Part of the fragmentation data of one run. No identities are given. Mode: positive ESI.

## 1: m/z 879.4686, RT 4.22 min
MZ Int.
184.1062 65
299.1432 139
302.1460 84
315.1339 81
332.9978 77
348.1754 63
355.2611 105
363.1018 63
375.1980 142
376.1956 88
398.3264 65
405.4149 67
434.2147 151
448.2243 158
464.1809 100
506.2217 144
507.2430 79
508.2429 256
508.9578 70
553.0059 70
574.6426 65
589.2947 100
612.3777 86
631.3132 434
632.3103 179
632.3647 70
633.3116 114
633.4824 63
666.8273 67
709.6265 79
713.7670 63
786.9876 70
811.3400 72
841.4930 79
861.9249 67
879.4698 999

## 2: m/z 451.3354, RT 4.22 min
MZ Int.
76.0342 130
112.0891 146
123.1138 118
136.0891 171
147.0434 118
147.1151 114
152.0855 158
154.1004 410
159.1164 122
161.1297 191
175.1141 118
181.0966 146
187.1420 158
198.0868 122
208.0588 134
218.0974 142
239.1756 122
253.1942 171
298.0629 175
300.1931 122
304.1613 183
319.2456 118
328.1646 227
342.2429 142
353.2370 134
363.1352 187
391.2897 223
394.2082 122
408.3207 268
415.3165 301
421.2283 130
426.0919 122
427.0312 118
434.3318 118
434.3923 187
451.3350 999

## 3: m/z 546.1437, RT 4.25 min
MZ Int.
80.0540 255
87.0417 228
89.0588 917
90.0633 160
97.0948 72
102.0672 555
117.0914 72
124.0800 503
133.0858 999
144.0771 268
146.0940 387
155.0984 177
159.1061 74
164.1013 104
166.0914 213
168.1068 232
175.0974 96
177.1114 805
188.0989 203
190.1241 126
196.0873 74
210.1144 154
221.1368 146
232.1310 74
233.0686 154
233.7903 158
235.7898 93
243.1488 216
250.8049 93
254.1431 138
265.1664 83
277.0991 93
283.1760 86
483.9278 77
542.9637 88

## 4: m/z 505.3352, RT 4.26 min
MZ Int.
80.0496 26
133.0867 35
134.0891 27
144.0768 26
149.0769 34
155.0815 25
159.0887 27
162.0890 35
162.1146 27
177.1151 107
180.0966 75
221.1219 42
249.1489 31
271.2402 30
271.7364 25
273.1324 25
305.1060 26
333.1862 33
352.6799 34
352.8718 25
377.1087 28
402.1318 25
417.1953 29
431.3156 27
447.2339 35
461.2756 30
470.9538 37
477.0718 32
480.0127 28
480.4750 32
484.0990 30
486.7196 34
487.1164 29
498.6758 34
503.1205 40
505.3317 999

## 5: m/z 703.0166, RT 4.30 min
MZ Int.
80.0541 138
87.0417 186
89.0595 735
102.0659 183
117.0912 240
124.0818 440
133.0856 999
144.0764 135
146.0943 207
152.0592 80
155.0997 151
164.0984 99
166.0916 64
168.1050 172
175.0955 73
177.1110 720
178.1109 80
190.1263 78
199.1247 89
210.1180 121
221.1383 298
233.0511 64
246.1317 74
265.1631 205
271.1702 72
276.1541 63
283.1750 103
290.1625 80
295.8372 67
298.1668 102
334.8177 65
351.0798 68
359.7372 78
375.1936 63
507.2755 68
578.2516 97

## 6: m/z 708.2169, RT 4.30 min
MZ Int.
80.0529 257
87.0424 158
89.0580 999
102.0639 130
117.0885 178
124.0792 149
131.0717 149
133.0848 970
134.0893 209
144.0744 193
146.0934 259
155.0963 114
166.0940 312
175.0960 255
177.1115 711
199.1264 408
210.1138 299
221.1365 437
222.1409 123
228.7980 143
232.1282 151
234.1441 158
263.1393 127
265.1695 237
276.1536 112
285.8477 116
302.1773 136
309.1901 222
343.1637 151
397.2372 149
449.4732 119
463.2534 224
584.1628 136
704.6167 176
704.7999 329
705.1988 320

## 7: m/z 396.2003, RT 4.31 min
MZ Int.
76.0130 19
79.0695 16
107.0484 116
109.1006 19
134.0609 17
138.0892 26
152.0702 34
185.1309 21
188.1074 32
190.0892 18
199.0884 18
212.1059 22
213.1071 24
226.1244 21
229.1336 254
230.1368 94
254.1218 23
254.9450 18
272.1304 25
278.0703 18
287.1315 17
288.1350 17
289.1538 999
290.1040 36
290.1603 231
329.1693 17
329.7068 21
339.1660 19
361.0444 21
361.9753 22
371.9868 28
375.1254 19
378.2046 22
379.2950 20
381.3189 28
396.1969 222

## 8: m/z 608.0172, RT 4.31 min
MZ Int.
80.0523 269
87.0427 278
89.0584 999
102.0664 174
117.0905 132
124.0808 471
133.0650 103
133.0865 684
144.0766 305
146.0937 254
155.0990 82
166.0893 365
168.1088 160
175.0999 82
177.1113 486
188.1015 290
190.1000 85
190.1209 161
199.1218 96
207.0579 201
210.1118 115
221.1388 156
232.1325 244
243.1398 105
251.0815 123
254.1431 145
263.1476 95
265.1704 103
277.0974 85
301.1521 109
309.3690 129
463.2469 88
525.2883 83
605.2948 82
605.6672 153
606.0073 182

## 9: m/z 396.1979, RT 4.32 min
MZ Int.
79.8724 16
105.0452 18
107.0484 216
152.0737 26
185.0706 28
188.1011 21
189.1149 21
201.1376 45
213.1019 20
214.1094 18
216.1328 17
217.1286 14
226.1246 14
228.9066 15
229.1344 363
230.1406 35
244.1344 17
271.1464 20
272.1263 29
273.1332 23
279.9361 16
283.1991 17
288.1422 17
289.1537 999
290.1558 185
291.1552 60
304.1480 17
307.2141 15
328.2495 20
331.1512 26
337.0871 24
340.1898 15
355.2172 16
380.1886 16
394.1837 39
396.1991 310

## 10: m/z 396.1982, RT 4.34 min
MZ Int.
107.0490 403
122.0583 34
161.0798 41
174.0954 46
178.1627 41
186.1177 53
201.1393 78
203.8814 56
213.1023 44
214.1102 46
226.1284 37
227.1276 78
228.1823 44
229.1352 497
230.1412 133
243.1797 38
244.0870 37
255.9372 44
261.1592 122
271.1146 38
272.1192 46
274.0808 38
288.3187 52
289.1138 127
289.1548 999
290.1573 221
291.1656 55
296.0708 38
326.6741 49
337.2269 43
350.1650 40
352.9940 46
368.4563 44
369.0872 44
375.6804 53
396.1980 285

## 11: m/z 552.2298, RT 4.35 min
MZ Int.
80.0541 246
87.0418 66
89.0584 539
102.0667 198
111.0711 55
124.0810 233
133.0860 463
144.0766 122
146.0937 160
155.0990 195
164.0960 69
168.1090 57
177.1109 314
188.1014 65
199.1236 123
221.1396 140
235.8065 64
254.1425 61
263.1373 55
395.2261 215
396.2280 75
413.2349 531
414.2378 224
415.2401 72
431.2461 360
432.2520 68
449.2524 110
493.1957 280
494.1928 86
511.1467 65
511.2035 398
512.2113 88
529.1498 92
529.2133 999
530.2225 364
531.2119 108

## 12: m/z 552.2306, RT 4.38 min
MZ Int.
89.0583 82
102.0665 71
121.0983 50
124.0814 67
133.0846 125
155.0970 36
166.0898 52
168.1067 49
175.1435 31
177.1101 80
190.9549 35
199.1283 36
201.1576 33
249.0856 38
395.2254 264
396.2314 83
397.2238 37
397.2709 68
402.1034 32
403.1082 47
413.1454 33
413.2373 581
414.2403 162
431.2490 351
432.2513 107
449.2503 41
493.1915 294
494.1982 121
511.2067 332
512.2051 148
513.2026 36
529.2159 999
530.2214 258
531.2134 83
532.2242 33
552.2289 56

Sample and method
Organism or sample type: Homo sapiens
Instrument: impact
Study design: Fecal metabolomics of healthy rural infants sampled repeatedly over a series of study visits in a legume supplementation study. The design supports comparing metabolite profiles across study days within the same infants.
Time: day 6
Clinical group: healthy
Extract: ethanol-water (9:1)
Material: feces
Method: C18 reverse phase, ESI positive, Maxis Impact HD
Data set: Malawi Legume Study
Tags: Stool, metabolomics
